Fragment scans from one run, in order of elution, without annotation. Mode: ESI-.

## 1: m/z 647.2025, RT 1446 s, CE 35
605.2251;100%,
587.3580;49%,
615.2623;35%,
265.1620;25%,
629.3303;22%,
415.1442;21%,
397.1493;18%,
283.2712;16%,
529.2771;13%,
499.2369;7%,
586.2917;7%,
573.1888;7%,
471.2858;6%,
549.6085;5%,
247.0363;4%,
304.9073;4%,
555.2465;3%,
497.2709;3%,
571.1064;3%,
566.8034;3%,
513.1333;3%,
307.0672;3%

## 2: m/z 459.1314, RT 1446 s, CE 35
281.1425;100%,
279.0640;97%,
413.1267;50%,
259.0159;20%,
341.4238;16%,
160.9229;11%,
329.1338;10%,
441.0763;8%,
326.8945;6%,
297.1072;6%,
429.2199;6%,
391.2962;6%,
287.9474;5%,
415.0361;5%,
442.3919;5%,
191.2229;5%,
143.0075;5%,
423.2431;5%,
396.9582;5%,
387.2754;4%,
343.2976;4%,
367.4364;3%

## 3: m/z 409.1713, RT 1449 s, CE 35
363.1820;100%,
179.1240;3%,
391.0982;2%

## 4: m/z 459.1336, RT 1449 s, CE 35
279.0994;100%,
281.0172;65%,
413.2841;52%,
341.2341;15%,
335.4019;12%,
441.2660;12%,
383.0002;11%,
288.8854;10%,
279.8278;10%,
199.0622;9%,
297.2123;9%,
277.2060;9%,
398.0948;8%,
168.9860;8%,
423.0507;7%,
349.1336;7%,
309.0163;6%,
282.0126;6%,
257.0525;6%,
287.1323;6%,
361.2095;5%,
351.1890;4%

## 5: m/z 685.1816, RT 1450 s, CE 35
667.0980;100%,
521.2201;21%,
581.2072;18%,
625.1058;9%,
363.0462;6%,
539.1411;6%,
321.2506;4%,
217.1217;3%,
553.0814;3%,
479.1743;3%,
303.1649;3%,
571.1753;2%,
641.0130;2%

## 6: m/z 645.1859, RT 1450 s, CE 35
585.2272;100%,
513.2960;38%,
567.2639;20%,
453.1213;13%,
481.2168;7%,
435.2093;6%,
603.2526;6%,
613.3561;4%,
376.9476;4%,
535.2296;3%,
543.2827;3%,
381.2604;2%,
424.7240;2%,
359.2301;2%,
471.2286;2%,
423.2216;2%

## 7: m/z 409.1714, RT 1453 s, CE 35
363.1631;100%,
178.9877;3%

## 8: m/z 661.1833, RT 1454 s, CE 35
629.1599;100%,
471.1804;73%,
585.2750;48%,
643.2758;28%,
513.2347;28%,
601.2615;11%,
567.3049;10%,
619.1065;10%,
495.3029;6%,
453.2590;5%,
411.0256;4%,
435.2020;3%,
569.2534;2%

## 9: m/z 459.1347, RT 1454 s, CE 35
413.1985;100%,
281.1479;88%,
279.0823;65%,
341.1051;36%,
179.0962;27%,
441.0694;20%,
322.9920;10%,
191.0713;10%,
311.1166;9%,
277.0345;9%,
289.0149;8%,
361.1989;7%,
217.2010;7%,
413.8050;6%,
169.1312;6%,
423.2731;5%,
352.7822;5%,
261.0947;5%,
251.2774;5%,
398.7611;4%,
149.0685;4%,
324.6779;4%

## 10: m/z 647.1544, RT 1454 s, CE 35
471.1367;100%,
629.2131;71%,
605.3504;58%,
587.1728;36%,
499.1459;23%,
571.2099;23%,
553.1725;18%,
615.3069;17%,
439.1168;13%,
415.1871;11%,
481.2692;10%,
586.2252;8%,
397.2139;7%,
265.1200;7%,
514.4600;7%,
411.2164;6%,
585.2692;5%,
457.1619;5%,
367.1754;5%,
421.0581;4%,
453.2765;4%,
569.1177;4%

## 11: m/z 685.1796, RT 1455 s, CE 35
667.1920;100%,
521.0963;24%,
625.1553;14%,
539.2604;10%,
581.3226;8%,
321.1304;8%,
345.1405;8%,
553.8492;5%,
303.1069;4%,
571.2355;2%,
611.1996;2%,
362.8901;2%,
609.3652;2%

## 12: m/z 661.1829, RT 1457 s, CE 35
629.3145;100%,
471.1937;74%,
585.3196;36%,
643.2886;25%,
513.2275;21%,
567.2004;11%,
601.2776;8%,
453.1207;7%,
495.2451;6%,
619.3309;6%,
507.2560;4%,
411.2823;3%,
569.3167;2%,
611.1887;2%,
583.3655;2%,
543.2172;2%,
435.0836;2%,
587.0351;2%

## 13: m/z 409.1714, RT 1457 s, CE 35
363.2041;100%,
178.8875;10%

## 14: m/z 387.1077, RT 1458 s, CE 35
341.0738;100%,
225.0790;39%,
153.0383;38%,
197.0957;15%,
266.9776;15%,
122.9417;5%,
138.1056;4%,
327.1287;4%

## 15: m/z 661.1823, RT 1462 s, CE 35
629.2600;100%,
471.2778;61%,
585.2722;48%,
643.1986;21%,
513.1562;19%,
619.1255;11%,
567.2087;10%,
601.1943;9%,
453.2856;6%,
411.0173;5%,
495.3870;4%,
435.1694;3%,
569.2856;2%

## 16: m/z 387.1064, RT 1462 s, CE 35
341.1139;100%,
225.0821;44%,
153.1039;39%,
267.0061;18%,
197.1486;17%,
138.1172;3%,
123.0554;3%,
327.0916;3%

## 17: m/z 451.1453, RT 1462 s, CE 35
243.0381;100%,
195.1232;58%,
433.1429;21%,
404.8262;11%,
180.0719;6%,
165.0643;6%,
332.8162;4%,
207.1651;4%,
295.1393;4%,
313.2871;3%,
309.0067;3%,
404.2254;3%,
391.1765;3%,
383.0552;2%,
160.8173;2%

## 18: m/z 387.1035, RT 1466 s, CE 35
341.2138;100%,
225.0697;51%,
153.0814;37%,
267.1048;22%,
197.0225;17%,
122.9883;5%,
138.0562;4%,
327.2505;3%,
238.8137;2%

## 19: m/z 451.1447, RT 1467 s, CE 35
243.0410;100%,
195.0739;64%,
433.2779;56%,
404.9053;30%,
295.1258;10%,
363.1996;10%,
207.1325;9%,
403.4671;6%,
406.8441;5%,
432.1872;5%,
353.3168;4%,
160.9471;4%,
314.9767;4%,
350.6599;4%,
421.1725;3%,
313.1157;3%,
225.2683;3%,
273.1020;3%,
375.2805;3%,
394.8654;3%,
271.1460;2%,
165.0977;2%

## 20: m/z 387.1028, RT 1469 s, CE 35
341.1560;100%,
224.9470;69%,
152.9538;46%,
197.0234;29%,
267.0817;26%,
122.9574;7%,
138.0257;7%,
327.1831;4%,
163.0335;3%,
161.0531;2%,
158.9927;2%,
239.1145;2%

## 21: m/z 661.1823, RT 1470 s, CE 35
630.2255;100%,
472.1719;65%,
629.1166;61%,
471.1886;49%,
644.3299;40%,
586.3265;31%,
643.3012;26%,
585.2947;24%,
514.1682;18%,
513.1048;18%,
620.3489;18%,
568.2014;10%,
567.2620;9%,
602.3071;9%,
601.2521;9%,
411.3825;7%,
619.2294;7%,
495.9918;6%,
430.3057;5%,
612.0734;4%,
508.3599;4%,
535.2206;4%

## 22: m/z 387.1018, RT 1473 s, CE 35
341.1888;100%,
225.0795;65%,
152.9878;52%,
197.0875;20%,
267.0745;18%,
138.0835;8%,
122.9821;4%,
369.0634;3%,
163.0197;3%,
195.2420;2%,
182.0767;2%,
327.2228;2%

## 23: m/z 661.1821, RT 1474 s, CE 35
630.2093;100%,
472.2122;59%,
586.2994;52%,
471.1744;45%,
629.3593;45%,
644.2245;34%,
514.1928;20%,
585.1457;19%,
568.2258;16%,
602.3361;14%,
620.1636;13%,
513.2814;13%,
453.9643;8%,
601.4000;6%,
619.1906;4%,
430.3358;3%,
411.2001;3%,
317.1948;3%,
570.2101;3%,
567.2742;3%,
350.4257;2%,
643.1566;2%

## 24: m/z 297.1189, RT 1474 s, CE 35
251.0870;100%,
279.2706;6%,
181.0689;4%,
205.0562;3%,
134.9995;3%,
253.2258;2%

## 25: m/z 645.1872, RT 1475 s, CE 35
585.1978;100%,
513.2491;45%,
567.2582;21%,
453.2562;17%,
603.2971;8%,
471.2695;5%,
543.2806;4%,
525.2224;4%,
481.1394;4%,
321.1187;3%,
435.1558;3%,
305.0929;3%,
535.0635;2%

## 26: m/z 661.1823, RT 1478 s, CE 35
630.3089;100%,
472.2650;47%,
471.2084;39%,
644.2626;38%,
586.2434;38%,
629.2264;31%,
601.9670;18%,
514.2828;14%,
585.2687;14%,
454.2228;9%,
568.2100;9%,
513.1639;8%,
643.1758;7%,
620.2173;7%,
411.0979;6%,
496.1903;5%,
452.9908;4%,
495.0582;4%,
394.0636;4%,
536.2475;3%,
317.2746;3%,
588.2792;3%

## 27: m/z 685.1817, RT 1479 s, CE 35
667.1574;100%,
521.2219;22%,
581.2250;11%,
625.2659;10%,
363.0090;9%,
345.0631;8%,
539.1548;6%,
320.9941;6%,
217.0646;6%,
609.0975;5%,
303.2957;3%,
437.1993;3%

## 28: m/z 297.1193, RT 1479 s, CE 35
251.1043;100%,
253.1364;4%,
279.1203;3%,
135.0722;3%

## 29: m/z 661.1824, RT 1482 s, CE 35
629.3097;100%,
471.2132;71%,
585.1918;39%,
643.1951;26%,
513.3019;20%,
567.2675;15%,
619.1567;14%,
601.1830;9%,
453.1855;6%,
495.2588;6%,
525.2444;5%,
435.2073;4%,
411.1423;3%,
569.1022;3%,
587.0685;3%,
403.1801;2%

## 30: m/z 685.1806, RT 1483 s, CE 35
667.1341;100%,
521.2213;23%,
581.2652;9%,
345.0761;5%,
362.9933;5%,
321.1522;5%,
625.1763;5%,
539.0981;4%,
303.0310;4%,
217.0307;4%,
641.1075;3%,
609.0368;3%,
638.5732;3%,
537.3160;2%

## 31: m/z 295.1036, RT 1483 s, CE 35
178.9730;100%,
251.1667;97%,
224.9655;57%,
133.0327;19%,
249.1494;16%,
181.0952;16%,
237.0363;15%,
172.9565;8%,
277.1836;8%,
115.1032;8%,
119.0161;7%,
161.0015;6%,
89.0201;5%,
163.0905;5%,
130.9182;5%,
143.0465;4%,
207.0341;4%,
112.9886;4%,
235.0439;3%,
223.1772;3%,
192.2116;3%,
233.2444;3%

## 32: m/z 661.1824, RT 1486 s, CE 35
629.3069;100%,
471.1700;75%,
585.2947;43%,
643.2826;25%,
513.1627;23%,
601.2009;18%,
619.2756;12%,
567.2591;10%,
453.2732;8%,
411.2421;6%,
549.2150;4%,
495.2548;4%,
525.1734;3%,
435.2576;3%,
569.2053;3%,
611.0880;2%,
535.0862;2%

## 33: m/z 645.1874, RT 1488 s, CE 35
585.1609;100%,
513.1914;56%,
567.2798;27%,
453.2797;16%,
603.2170;12%,
435.2262;5%,
535.0252;4%,
613.1237;4%,
403.0809;4%,
381.1735;3%,
627.2454;2%,
471.0866;2%

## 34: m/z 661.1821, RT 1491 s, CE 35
629.1871;100%,
471.1118;63%,
585.2775;45%,
643.1289;24%,
513.2375;19%,
567.2509;14%,
601.2803;14%,
619.3101;11%,
453.2463;11%,
495.1198;7%,
435.2418;5%,
411.2477;4%,
611.3366;4%,
617.2387;3%

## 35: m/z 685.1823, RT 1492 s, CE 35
667.2705;100%,
521.2151;24%,
581.2036;22%,
666.6697;17%,
321.0026;10%,
345.0295;8%,
303.2791;8%,
539.0794;6%,
625.1134;6%,
362.7733;5%,
640.7924;4%,
538.4184;3%,
217.1545;3%,
437.1482;2%,
259.3158;2%,
536.9549;2%

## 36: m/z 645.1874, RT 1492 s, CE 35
585.1539;100%,
513.2016;38%,
567.2141;23%,
453.1325;17%,
603.1939;7%,
613.2427;5%,
403.0123;4%,
421.2334;4%,
481.2983;3%,
535.1566;3%,
393.3716;3%,
377.2751;2%,
553.1436;2%,
435.3754;2%,
525.2701;2%

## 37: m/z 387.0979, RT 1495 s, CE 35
341.1173;100%,
225.0673;87%,
153.0609;72%,
196.9758;31%,
267.0327;31%,
123.0510;8%,
138.0591;8%,
327.1969;7%,
195.1335;5%,
297.1500;4%,
369.2069;4%,
161.0516;3%,
182.0653;2%

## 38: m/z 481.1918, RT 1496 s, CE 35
363.0261;100%,
463.1702;76%,
332.9542;65%,
451.2326;50%,
325.2422;47%,
359.2243;41%,
351.1347;24%,
435.4327;24%,
437.0841;21%,
434.4989;19%,
147.1533;18%,
319.0611;18%,
395.1330;17%,
298.9084;15%,
181.1716;15%,
344.2079;14%,
423.2107;14%,
341.2021;11%,
347.1817;11%,
199.2071;10%,
382.8938;9%,
296.7426;9%

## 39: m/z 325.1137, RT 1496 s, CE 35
181.0749;100%,
162.9588;22%,
279.0787;19%,
223.0570;17%,
233.1078;10%,
306.9998;8%,
281.1420;7%,
160.9565;7%,
124.9114;5%,
142.9361;4%,
263.0300;4%,
178.9292;2%

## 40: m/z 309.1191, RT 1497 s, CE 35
147.0008;100%,
291.1295;70%,
275.1241;40%,
257.1145;34%,
187.0770;33%,
129.0647;33%,
263.0031;25%,
160.9307;22%,
179.0058;19%,
101.0058;15%,
218.9311;12%,
249.1118;12%,
118.9604;12%,
280.9044;6%,
112.9211;6%,
215.2102;6%,
264.9019;6%,
251.1139;6%,
143.1271;4%,
95.0179;4%,
130.9353;3%,
204.8579;3%

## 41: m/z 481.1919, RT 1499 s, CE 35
463.2375;100%,
325.2481;66%,
435.0967;34%,
451.3197;25%,
341.1629;24%,
363.1292;23%,
261.0638;18%,
298.9579;18%,
259.0174;17%,
273.0195;14%,
305.1988;12%,
437.1398;12%,
383.2538;11%,
379.1567;10%,
359.3725;10%,
333.1548;9%,
360.9372;9%,
348.9203;8%,
392.1441;8%,
192.2006;8%,
283.1604;7%,
405.2646;7%

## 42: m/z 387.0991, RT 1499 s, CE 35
341.1403;100%,
224.9920;75%,
153.0520;62%,
267.1165;30%,
196.9941;25%,
138.0659;13%,
327.0361;8%,
122.8998;7%,
369.2255;7%,
297.1665;5%,
205.1732;3%,
279.9230;3%,
195.1157;3%,
315.3223;3%

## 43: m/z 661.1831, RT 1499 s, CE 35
630.2657;100%,
471.1970;78%,
472.2046;68%,
629.1174;65%,
586.2350;50%,
585.2816;34%,
644.2207;28%,
643.3431;25%,
514.2137;21%,
513.1359;20%,
618.9910;15%,
620.4449;15%,
602.2291;14%,
568.2802;11%,
495.2876;9%,
411.1172;8%,
601.2946;8%,
525.1656;8%,
613.0851;6%,
412.1664;5%,
544.2744;5%,
496.1466;4%

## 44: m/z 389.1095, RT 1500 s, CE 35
343.1347;100%,
371.1161;16%,
345.1525;16%,
138.9332;16%,
227.0595;11%,
118.8674;8%,
209.1447;5%,
297.1750;5%,
287.0737;5%,
269.0146;5%,
249.0722;5%,
341.1133;4%,
112.8958;3%,
329.1695;3%,
315.0426;3%,
350.9850;3%,
175.0656;3%,
313.0485;3%,
284.6901;3%,
177.0363;3%,
133.0674;2%,
355.4287;2%

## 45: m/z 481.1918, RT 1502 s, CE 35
463.2617;100%,
363.1485;92%,
421.3736;78%,
391.2670;76%,
349.2066;74%,
445.3390;61%,
435.2318;50%,
448.8761;49%,
325.2347;47%,
259.1529;46%,
299.1622;44%,
180.9837;43%,
371.9550;39%,
318.1118;35%,
343.9645;35%,
274.9502;32%,
261.9583;27%,
317.1241;26%,
318.8320;25%,
419.0370;25%,
309.3770;25%,
364.9785;25%

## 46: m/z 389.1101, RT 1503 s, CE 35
343.1586;100%,
139.0605;37%,
370.9679;13%,
119.1070;12%,
329.1797;11%,
345.2932;10%,
249.0598;9%,
189.1004;9%,
226.9426;7%,
327.1610;6%,
360.2216;5%,
176.9847;5%,
297.1389;4%,
341.2515;4%,
125.0520;3%,
196.9419;3%,
117.0288;3%,
321.2682;3%,
269.0311;3%,
169.1496;2%,
113.0815;2%

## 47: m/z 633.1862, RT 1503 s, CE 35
601.2495;100%,
471.2961;9%,
411.0775;6%,
543.0106;5%,
615.2236;5%,
429.3223;4%,
525.4213;4%,
377.1015;3%,
316.9555;3%,
263.0555;2%

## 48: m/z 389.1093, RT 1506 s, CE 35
343.2301;100%,
138.9324;35%,
249.0998;14%,
227.0186;11%,
113.0274;9%,
371.4143;9%,
119.0215;7%,
345.1978;6%,
189.0238;5%,
138.0039;5%,
258.9307;4%,
177.0469;4%,
208.9564;3%,
296.9730;3%,
149.0343;3%,
128.9236;2%

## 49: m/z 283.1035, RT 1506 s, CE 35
268.1118;100%,
237.0740;28%,
249.1675;13%,
265.1207;12%,
239.2143;10%,
195.0050;5%,
269.2049;4%,
254.9073;4%,
103.0138;3%,
162.9069;3%,
205.1647;3%,
117.0184;2%,
223.1143;2%,
135.0022;2%,
240.0721;2%,
211.1638;2%

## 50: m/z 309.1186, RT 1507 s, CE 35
147.0656;100%,
187.1480;68%,
291.0464;64%,
257.0159;54%,
275.1359;45%,
129.0097;44%,
161.0358;15%,
219.1662;15%,
118.9888;14%,
249.1670;11%,
100.9404;10%,
178.9240;9%,
265.0140;8%,
88.9682;7%,
113.0517;7%,
142.9527;6%,
213.1329;5%,
189.1559;4%,
220.9243;4%,
191.0630;4%,
199.1599;4%,
263.0853;4%

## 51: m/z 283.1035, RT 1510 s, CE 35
268.1029;100%,
237.1831;20%,
265.0897;7%,
239.2545;7%,
269.2670;4%,
182.9796;4%,
254.9905;4%,
249.1596;4%,
238.2202;4%,
176.8822;3%,
221.1604;3%,
100.8792;2%,
228.2544;2%

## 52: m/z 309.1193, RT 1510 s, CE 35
147.1151;100%,
291.0935;47%,
275.0369;46%,
256.9963;45%,
128.9730;39%,
187.0149;33%,
249.0259;20%,
218.9633;15%,
160.9754;12%,
112.9767;12%,
100.9543;12%,
119.1079;10%,
265.0723;7%,
263.0981;6%,
178.9734;6%,
131.1020;5%,
145.0244;4%,
143.0841;4%,
205.0684;4%,
200.9792;3%,
280.8434;3%,
111.0506;3%

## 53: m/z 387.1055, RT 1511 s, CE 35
341.2059;100%,
225.0222;40%,
153.0818;25%,
197.1259;14%,
267.0522;13%,
343.1227;9%,
369.1510;7%,
137.8674;4%,
298.7477;4%,
280.1219;3%,
271.1349;3%,
339.1659;3%,
359.1562;2%,
281.1050;2%,
162.9478;2%,
223.1905;2%,
123.0876;2%

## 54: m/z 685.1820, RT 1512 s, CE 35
667.0443;100%,
521.1626;26%,
625.2309;22%,
581.1916;17%,
345.0841;9%,
363.0198;8%,
539.1093;7%,
321.1293;3%,
479.2383;2%,
303.2564;2%

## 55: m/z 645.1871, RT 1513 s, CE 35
585.2177;100%,
513.1862;38%,
567.1786;31%,
603.3548;11%,
453.1864;8%,
435.1575;3%,
495.1533;3%,
381.1658;2%,
613.2347;2%,
481.2676;2%,
555.1389;2%

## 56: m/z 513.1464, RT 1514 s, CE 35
453.2083;100%,
435.2256;21%,
321.1376;16%,
381.1780;15%,
471.1804;12%,
466.9771;5%,
339.0647;3%,
495.3471;3%,
188.9120;3%,
249.1208;3%,
424.7595;2%

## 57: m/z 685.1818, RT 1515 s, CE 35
667.0797;100%,
625.2097;58%,
581.1550;22%,
521.2322;22%,
345.0654;9%,
320.9987;8%,
538.9573;6%,
362.9348;6%,
303.1008;6%,
389.2745;3%,
479.3759;2%,
497.1445;2%,
437.2455;2%

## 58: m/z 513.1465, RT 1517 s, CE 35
453.2349;100%,
381.2228;16%,
435.0870;11%,
321.1005;8%,
471.2660;6%,
207.1246;3%,
397.1714;3%,
495.1266;2%,
380.2204;2%

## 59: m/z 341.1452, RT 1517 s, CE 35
295.1078;100%,
179.0822;8%

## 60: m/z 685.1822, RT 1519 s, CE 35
667.1360;100%,
625.1426;80%,
581.2178;20%,
521.1991;20%,
345.1663;7%,
303.0802;7%,
363.0948;6%,
321.0685;5%,
479.1802;4%,
539.3099;4%,
217.0425;4%,
497.1020;3%

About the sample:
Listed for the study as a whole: Petroselinum crispum, blank sample
MS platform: LTQ-FT (Thermo Fisher Scientific)
Sample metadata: treatment: greenhouse grown, 15N labeled; cultivar: Paramount; organism: Petroselinum crispum; tissue: shoot
Study: LC-MS analysis of parsley
Repository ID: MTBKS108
